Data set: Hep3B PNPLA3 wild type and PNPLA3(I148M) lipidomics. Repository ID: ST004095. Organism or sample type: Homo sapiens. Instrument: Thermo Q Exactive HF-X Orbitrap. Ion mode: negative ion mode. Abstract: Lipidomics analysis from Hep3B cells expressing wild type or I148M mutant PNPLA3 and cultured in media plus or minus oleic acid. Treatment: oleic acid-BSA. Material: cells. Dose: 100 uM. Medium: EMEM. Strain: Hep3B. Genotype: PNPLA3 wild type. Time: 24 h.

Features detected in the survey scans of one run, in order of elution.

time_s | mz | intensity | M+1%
955 | 229.1442 | 4.0e4 | -
956 | 870.6214 | 1.5e5 | 67
956 | 1222.8038 | 1.3e5 | 74
956 | 748.6189 | 6.5e4 | -
957 | 862.6448 | 2.1e5 | -
957 | 214.4397 | 9.4e4 | -
957 | 777.5477 | 5.5e4 | -
958 | 916.6033 | 1.6e5 | 46
959 | 647.4660 | 8.9e4 | 38
959 | 559.4397 | 4.5e4 | -
960 | 884.6950 | 2.4e5 | 32
960 | 858.6286 | 2.0e5 | 41
960 | 868.6444 | 1.6e5 | 71
960 | 874.6290 | 1.3e5 | 67
960 | 1644.3361 | 9.0e4 | 131
960 | 1075.8842 | 7.0e4 | 66
960 | 822.6361 | 5.9e4 | -
960 | 863.6464 | 5.8e4 | -
960 | 795.5882 | 5.4e4 | -
960 | 832.0978 | 4.2e4 | -
960 | 789.5496 | 4.2e4 | -
960 | 894.6598 | 1.3e5 | -
960 | 831.7532 | 1.0e5 | -
960 | 742.5402 | 6.5e4 | -
960 | 1013.6281 | 4.5e4 | -
960 | 699.4960 | 4.1e4 | -
961 | 1619.3220 | 5.3e4 | -
962 | 961.6189 | 1.4e5 | 60
962 | 928.6259 | 1.2e5 | 47
962 | 708.5771 | 9.8e4 | 57
962 | 1103.6096 | 8.9e4 | -
962 | 1029.6057 | 8.8e4 | -
962 | 629.4427 | 5.7e4 | -
962 | 823.6306 | 5.6e4 | -
963 | 883.6915 | 4.1e5 | -
963 | 1035.6229 | 1.4e5 | -
963 | 640.5889 | 1.1e5 | 39
963 | 821.6312 | 8.4e4 | -
963 | 945.6396 | 6.9e4 | -
963 | 826.6325 | 6.3e4 | -
963 | 650.5172 | 5.6e4 | -
963 | 242.9944 | 4.3e4 | -
963 | 889.6185 | 4.3e4 | -
964 | 710.6278 | 3.3e5 | 58
964 | 866.5889 | 1.2e5 | -
964 | 835.6722 | 7.7e4 | -
964 | 1618.3179 | 5.6e4 | -
964 | 937.6747 | 5.6e4 | -
964 | 664.6223 | 5.1e4 | -
965 | 967.6348 | 3.2e5 | 61
965 | 772.6418 | 2.7e5 | 36
965 | 954.6419 | 1.0e5 | 55
965 | 639.5948 | 7.8e4 | -
965 | 1277.8446 | 4.0e4 | -
966 | 834.6222 | 2.9e5 | -
966 | 895.6632 | 7.8e4 | -
966 | 831.7326 | 7.2e4 | -
966 | 916.6310 | 5.1e4 | -
966 | 1171.5974 | 5.1e4 | -
966 | 818.5909 | 4.9e4 | -
966 | 824.7143 | 4.6e4 | -
966 | 984.6205 | 4.5e4 | -
966 | 918.6215 | 4.4e4 | -
967 | 936.6710 | 1.3e5 | -
967 | 786.6028 | 1.0e5 | 42
967 | 1036.6260 | 9.0e4 | -
967 | 678.5486 | 8.2e4 | -
967 | 912.6696 | 7.9e4 | -
967 | 1097.5916 | 5.2e4 | -
968 | 668.5761 | 2.6e5 | 60
968 | 1030.6085 | 5.7e4 | -
968 | 848.6520 | 5.4e4 | -
968 | 844.6069 | 2.5e5 | 50
968 | 632.5987 | 2.4e5 | 42
968 | 695.5951 | 2.2e5 | 42
968 | 1451.8602 | 2.2e5 | 90
968 | 835.6264 | 1.8e5 | -
968 | 1337.8662 | 9.7e4 | -
969 | 1004.7258 | 1.5e5 | 52
969 | 792.5837 | 1.3e5 | 42
969 | 662.6097 | 9.5e4 | 52
969 | 221.8785 | 5.0e4 | -
969 | 229.1442 | 4.7e4 | -
970 | 776.6025 | 3.1e5 | 32
970 | 890.5877 | 2.3e5 | 47
970 | 708.6151 | 2.1e5 | 50
970 | 658.4780 | 4.1e4 | -
971 | 922.6608 | 2.0e5 | 52
971 | 1264.7747 | 8.2e4 | 62
971 | 836.6285 | 5.7e4 | -
971 | 958.5759 | 5.7e4 | 49
971 | 1150.7841 | 5.3e4 | -
971 | 1055.7325 | 5.3e4 | 75
971 | 808.6669 | 5.0e4 | -
972 | 214.4397 | 6.4e4 | -
972 | 660.5938 | 5.4e4 | -
972 | 430.0689 | 4.6e4 | -
972 | 983.6153 | 4.1e4 | -
973 | 1274.7956 | 8.1e4 | 70
973 | 710.6516 | 6.6e4 | -
973 | 224.8800 | 5.8e4 | -
974 | 752.6023 | 1.0e5 | 40
974 | 407.1686 | 7.1e4 | -
974 | 314.1122 | 4.9e4 | -
975 | 760.6096 | 2.6e5 | 52
975 | 692.6200 | 2.1e5 | 48
975 | 764.6027 | 1.9e5 | 41
975 | 696.6160 | 9.1e4 | 46
975 | 778.6384 | 8.0e4 | -
975 | 684.6154 | 6.2e4 | 52
975 | 742.6324 | 6.0e4 | -
976 | 685.5058 | 5.9e4 | -
976 | 657.4744 | 9.3e4 | -
976 | 810.5295 | 4.9e4 | -
976 | 792.6148 | 4.7e4 | -
977 | 1307.8557 | 6.8e4 | 68
978 | 868.6889 | 1.4e5 | 56
979 | 704.6204 | 3.2e5 | 43
979 | 640.5891 | 5.8e4 | 44
979 | 713.5372 | 4.2e4 | 44
980 | 772.6075 | 2.0e5 | 54
980 | 799.6652 | 1.1e5 | 41
980 | 642.5601 | 1.0e5 | 48
980 | 606.5831 | 6.7e4 | -
980 | 857.7734 | 5.8e4 | -
980 | 830.6735 | 4.9e4 | -
980 | 894.6198 | 4.8e4 | -
981 | 927.6753 | 2.9e5 | 43
981 | 710.6274 | 8.2e4 | -
981 | 669.5789 | 7.1e4 | 53
981 | 857.5785 | 4.8e4 | -
981 | 874.6633 | 4.0e4 | -
982 | 1061.6377 | 1.2e5 | -
982 | 987.6331 | 1.0e5 | 63
982 | 995.6621 | 9.9e4 | 36
982 | 1197.6125 | 5.0e4 | 54
982 | 1063.6490 | 4.8e4 | -
982 | 849.6537 | 4.1e4 | -
983 | 1034.7367 | 2.7e5 | 55
983 | 734.5926 | 6.4e4 | -
983 | 1123.6072 | 4.4e4 | 60
983 | 1102.7224 | 4.3e4 | 71
983 | 634.5782 | 4.0e4 | -
984 | 1051.8267 | 9.5e4 | 64
984 | 666.6041 | 8.3e4 | -
986 | 850.6326 | 1.3e5 | 60
986 | 983.8399 | 1.2e5 | 74
986 | 812.6197 | 9.7e4 | -
986 | 1221.8198 | 8.3e4 | 61
987 | 667.5520 | 9.6e4 | -
987 | 885.7058 | 7.1e4 | 51
987 | 500.4384 | 5.9e4 | -
987 | 1175.8149 | 4.5e4 | -
987 | 248.9482 | 4.4e4 | -
987 | 243.1601 | 4.2e4 | -
988 | 293.1759 | 4.0e5 | 18
988 | 509.4937 | 2.8e5 | 44
988 | 1134.7866 | 2.6e5 | 71
988 | 527.4668 | 2.2e5 | 45
988 | 1316.7673 | 1.9e5 | 65
988 | 481.3322 | 1.8e5 | -
988 | 555.4986 | 1.5e5 | 50
988 | 1170.7655 | 1.4e5 | 59
988 | 737.5762 | 1.4e5 | 51
988 | 496.4818 | 1.0e5 | 18
988 | 583.5302 | 9.9e4 | -
988 | 221.1543 | 9.1e4 | -
988 | 485.4197 | 8.0e4 | -
988 | 611.5619 | 7.9e4 | -
988 | 250.9644 | 7.0e4 | -
988 | 248.9450 | 6.2e4 | -
988 | 513.4514 | 5.7e4 | 49
988 | 1384.7553 | 5.6e4 | 101
988 | 409.3111 | 5.6e4 | -
988 | 593.5880 | 5.5e4 | -
988 | 567.5361 | 5.0e4 | -
988 | 299.2591 | 5.0e4 | -
988 | 248.8892 | 4.9e4 | -
988 | 204.9701 | 4.7e4 | -
988 | 383.3533 | 4.7e4 | -
988 | 541.4828 | 4.7e4 | -
988 | 277.1444 | 4.6e4 | -
988 | 683.5393 | 4.6e4 | 63
988 | 1264.7518 | 4.5e4 | -
988 | 940.6823 | 4.3e4 | -
988 | 1310.7485 | 4.1e4 | -
988 | 683.5998 | 4.0e4 | -
989 | 831.6095 | 9.5e4 | -
989 | 1044.7564 | 5.3e4 | 82
989 | 249.0298 | 5.1e4 | -
989 | 457.3884 | 4.2e4 | -
990 | 760.6079 | 3.8e5 | 50
990 | 646.6147 | 5.6e4 | -
990 | 682.5935 | 4.9e4 | -
991 | 288.9364 | 6.1e4 | -
992 | 910.6595 | 1.8e5 | 56
992 | 632.5984 | 1.4e5 | 54
992 | 796.6679 | 6.0e4 | -
992 | 362.9413 | 4.6e4 | -
993 | 834.6784 | 2.8e5 | -
993 | 874.7011 | 1.8e5 | 57
993 | 668.5782 | 1.4e5 | 55
993 | 368.9614 | 8.4e4 | -
993 | 695.5969 | 7.6e4 | 51
993 | 249.0331 | 4.5e4 | -
994 | 711.5592 | 8.6e4 | 45
994 | 898.6996 | 8.1e4 | 62
994 | 1291.8611 | 6.9e4 | 89
995 | 779.5489 | 5.6e4 | -
995 | 274.9767 | 4.8e4 | -
996 | 835.6822 | 7.8e4 | -
996 | 730.5766 | 1.7e5 | 44
996 | 776.6028 | 4.5e4 | -
998 | 824.6180 | 1.7e5 | 59
998 | 719.5867 | 9.8e4 | -
998 | 221.8785 | 5.2e4 | -
999 | 756.5913 | 4.1e5 | 48
999 | 848.6161 | 9.5e4 | -
1000 | 624.5931 | 2.7e5 | 37
1000 | 786.6012 | 1.1e5 | 40
1000 | 718.6157 | 8.3e4 | -
1001 | 666.6031 | 2.0e5 | -
1001 | 728.6412 | 1.6e5 | 37
1001 | 687.3395 | 1.4e5 | -
1001 | 697.9604 | 1.3e5 | -
1001 | 796.6299 | 1.0e5 | -
1001 | 1191.7811 | 9.6e4 | -
1001 | 766.7575 | 7.3e4 | -
1002 | 1340.2409 | 3.2e5 | 74
1002 | 778.6593 | 2.5e5 | 53
1002 | 1330.2111 | 2.1e5 | 62
1002 | 702.5876 | 9.5e4 | -
1002 | 202.9391 | 9.1e4 | -
1002 | 693.2830 | 7.9e4 | -
1002 | 400.9090 | 6.0e4 | -
1002 | 302.8277 | 5.9e4 | -
1002 | 326.1875 | 5.0e4 | -
1002 | 474.2861 | 4.6e4 | -
1002 | 260.9163 | 4.4e4 | -
1003 | 214.4391 | 1.8e5 | -
1003 | 244.9852 | 1.5e5 | -
1003 | 1086.7278 | 1.1e5 | 61
1003 | 654.6053 | 1.1e5 | -
1003 | 894.6602 | 9.9e4 | -
1003 | 710.6482 | 7.8e4 | -
1003 | 207.0883 | 7.3e4 | -
1003 | 760.9825 | 7.0e4 | -
1003 | 791.5374 | 5.6e4 | -
1003 | 385.9385 | 5.2e4 | -
1003 | 726.5415 | 4.8e4 | -
1004 | 649.5137 | 1.1e5 | -
1004 | 244.9005 | 6.4e4 | -
1004 | 812.5847 | 4.5e4 | -
1004 | 230.9859 | 4.4e4 | -
1004 | 646.5884 | 4.4e4 | -
1005 | 228.9054 | 3.0e5 | -
1005 | 848.6851 | 1.6e5 | -
1005 | 339.1998 | 1.2e5 | -
1005 | 858.6268 | 1.1e5 | -
1005 | 722.5903 | 1.0e5 | -
1005 | 781.6084 | 1.0e5 | 68
1005 | 457.3881 | 4.2e4 | -
1006 | 836.6165 | 3.2e5 | 48
1006 | 280.9829 | 6.1e4 | -
1006 | 850.6341 | 5.4e4 | -
1006 | 785.6523 | 2.0e5 | 46
1006 | 991.9021 | 1.3e5 | 52
1006 | 241.9960 | 1.0e5 | -
1006 | 1001.8421 | 6.5e4 | 80
1006 | 732.5915 | 4.6e4 | -
1006 | 275.0763 | 4.3e4 | -
1006 | 680.6199 | 4.1e4 | 68
1007 | 981.6505 | 1.5e5 | 54
1007 | 769.5700 | 1.2e5 | -
1007 | 1059.8904 | 1.2e5 | 68
1007 | 940.6712 | 1.1e5 | -
1007 | 826.6780 | 9.8e4 | 65
1007 | 737.5801 | 6.3e4 | -
1007 | 900.6513 | 4.9e4 | -
1008 | 249.0314 | 4.0e4 | -
1009 | 758.6074 | 1.7e5 | 49
1009 | 1182.8098 | 9.5e4 | 76
1009 | 723.5930 | 7.1e4 | -
1009 | 778.6391 | 5.7e4 | -
1009 | 742.6322 | 4.3e4 | -
1010 | 950.6915 | 1.3e5 | 59
1010 | 640.5806 | 6.2e4 | 52
1011 | 831.5961 | 8.1e4 | -
1011 | 1117.6245 | 5.1e4 | 63
1013 | 780.5819 | 3.2e5 | 45
1013 | 752.6412 | 8.8e4 | -
1013 | 810.5290 | 4.1e4 | -
1014 | 401.0825 | 4.2e4 | -
1014 | 315.2540 | 4.1e4 | -
1015 | 786.6254 | 4.0e5 | 44
1015 | 809.6388 | 8.7e4 | 53
1015 | 708.6076 | 6.6e4 | -
1015 | 777.5486 | 4.3e4 | -
1015 | 1083.7632 | 2.3e5 | -
1015 | 741.6520 | 9.1e4 | -
1015 | 852.6486 | 5.3e4 | -
1016 | 843.5926 | 9.1e4 | -
1016 | 1057.7488 | 7.4e4 | 90
1017 | 894.6194 | 1.5e5 | 47
1017 | 824.6184 | 5.8e4 | -
1017 | 962.6080 | 5.1e4 | 52
1017 | 728.6418 | 5.0e4 | -
1017 | 722.5897 | 4.4e4 | -
1018 | 1084.7663 | 1.7e5 | 38
1018 | 1194.8092 | 1.3e5 | 80
1018 | 796.6297 | 6.4e4 | -
1018 | 696.6100 | 5.3e4 | 60
1018 | 764.6069 | 5.2e4 | -
1018 | 742.6309 | 4.4e4 | -
1018 | 239.0922 | 4.4e4 | -
1019 | 706.6358 | 3.3e5 | 47
1019 | 774.6228 | 3.0e5 | 44
1019 | 680.6198 | 2.4e5 | 43
1019 | 748.6078 | 2.3e5 | 55
1019 | 839.6191 | 5.2e4 | -
1019 | 873.7001 | 4.2e4 | -
1020 | 520.9099 | 1.2e5 | -
1020 | 1007.8974 | 4.0e4 | -
1021 | 782.6110 | 5.6e4 | -
1021 | 721.5863 | 4.5e4 | -
1022 | 300.0964 | 1.3e5 | 18
1022 | 274.9768 | 4.4e4 | -
1023 | 874.6334 | 3.6e5 | 60
1024 | 873.6764 | 1.7e5 | 47
1024 | 212.9104 | 1.6e5 | -
1024 | 713.5377 | 5.7e4 | -
1024 | 970.6671 | 5.5e4 | -
1025 | 992.6626 | 1.4e5 | 57
1025 | 848.6550 | 1.2e5 | 42
1025 | 452.9227 | 1.1e5 | -
1025 | 1060.6485 | 5.1e4 | -
1025 | 629.4431 | 5.0e4 | -
1025 | 741.5687 | 4.3e4 | -
1026 | 953.6943 | 1.6e5 | 75
1026 | 766.6178 | 1.6e5 | 54
1026 | 698.6308 | 1.4e5 | 42
1026 | 1095.8527 | 1.3e5 | -
1026 | 771.6387 | 1.2e5 | 47
1026 | 920.6752 | 6.1e4 | 93
1026 | 656.8853 | 4.1e4 | -
1026 | 306.9191 | 4.0e4 | -
1027 | 214.4396 | 9.7e4 | -
1027 | 778.6104 | 9.6e4 | 55
1027 | 1411.9038 | 8.9e4 | 74
1027 | 778.6546 | 7.3e4 | -
1027 | 774.6020 | 5.9e4 | -
1027 | 825.6869 | 5.5e4 | -
1027 | 844.6448 | 4.5e4 | -
1027 | 299.2590 | 4.1e4 | -
1028 | 486.9966 | 7.3e4 | -
1028 | 514.8930 | 7.1e4 | -
1028 | 984.7360 | 4.4e4 | -
1028 | 229.9369 | 4.1e4 | -
1028 | 1059.7632 | 4.0e4 | -
1029 | 1096.8566 | 1.0e5 | -
1029 | 1021.6817 | 5.9e4 | 66
1029 | 312.1720 | 5.3e4 | -
1029 | 297.0590 | 4.6e4 | -
1029 | 868.6049 | 1.0e5 | 42
1029 | 720.5899 | 5.6e4 | -
1029 | 936.5929 | 4.1e4 | -
1031 | 983.7316 | 5.6e4 | -
1032 | 1009.7478 | 2.9e5 | 71
1032 | 248.9450 | 4.5e4 | -
1033 | 696.6070 | 8.6e4 | 63
1033 | 723.6263 | 7.2e4 | -
1033 | 848.6944 | 5.6e4 | -
1033 | 806.5867 | 5.2e4 | -
1033 | 660.6300 | 4.1e4 | -
1034 | 736.6115 | 2.0e5 | 51
1035 | 668.6204 | 2.4e5 | 39
1035 | 699.4952 | 4.0e4 | -
1036 | 888.6705 | 3.2e5 | -
1036 | 820.6453 | 9.2e4 | 59
1036 | 678.5486 | 6.1e4 | -
1037 | 918.6184 | 1.2e5 | 74
1037 | 872.6382 | 9.0e4 | 61
1037 | 781.6081 | 8.3e4 | -
1037 | 1035.7642 | 7.8e4 | 69
1038 | 694.6342 | 2.5e5 | 37
1038 | 762.6259 | 1.2e5 | -
1038 | 982.6723 | 5.4e4 | -
1038 | 986.6067 | 4.4e4 | -
1038 | 742.5388 | 4.1e4 | -
1039 | 794.6327 | 2.7e5 | -
1039 | 778.6376 | 8.4e4 | -
1040 | 800.6742 | 2.9e5 | 28
1040 | 747.6163 | 1.8e5 | -
1040 | 1029.8681 | 1.5e5 | -
1040 | 1001.8411 | 1.1e5 | 62
1040 | 876.6430 | 1.0e5 | 57
1040 | 1109.6466 | 4.0e4 | -
1040 | 1059.8893 | 1.8e5 | 61
1040 | 889.6740 | 1.7e5 | 59
1040 | 849.6619 | 1.4e5 | -
